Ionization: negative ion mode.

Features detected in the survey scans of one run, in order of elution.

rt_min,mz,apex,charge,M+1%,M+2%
8.54,144.891,2.2e1,-,-,-
8.55,148.901,1.1e1,-,-,-
8.57,117.928,1.4e1,-,-,-
8.57,145.900,1.2e1,-,-,-
8.57,299.791,5.1e0,-,-,-
8.59,134.894,9.1e0,-,-,-
8.60,256.827,6.8e0,-,-,-
8.60,127.870,3.0e0,-,-,-
8.62,1027.317,6.1e0,-,-,-
8.64,137.011,9.1e0,-,-,-
8.66,145.897,1.0e1,-,-,-
8.67,118.923,6.1e0,-,-,-
8.69,114.935,6.1e0,-,-,-
8.69,199.850,6.1e0,-,-,-
8.71,158.891,2.0e1,-,-,-
8.71,100.933,1.6e1,-,-,-
8.71,154.944,6.1e0,-,-,-
8.72,238.860,4.1e0,-,-,-
8.74,246.937,1.2e1,-,-,-
8.74,305.791,1.1e1,-,-,-
8.74,401.801,9.0e0,-,-,-
8.74,248.940,9.0e0,-,-,-
8.76,144.897,2.2e1,-,-,-
8.76,250.943,1.0e1,-,-,-
8.76,192.891,6.1e0,-,-,-
8.76,975.425,4.1e0,-,-,-
8.76,492.742,4.1e0,-,-,-
8.77,142.890,1.7e1,-,-,-
8.77,580.321,7.1e0,-,-,-
8.77,234.874,3.0e0,-,-,-
8.79,184.889,5.1e0,-,-,-
8.81,242.856,9.1e0,-,-,-
8.84,117.926,1.4e1,-,-,-
8.86,261.810,5.1e0,-,-,-
8.88,201.898,8.1e0,-,-,-
8.89,103.922,8.2e0,-,-,-
8.89,190.928,6.4e0,-,-,-
8.91,301.787,6.5e0,-,-,-
8.93,856.378,1.9e1,-,-,-
8.93,104.928,7.1e0,-,-,-
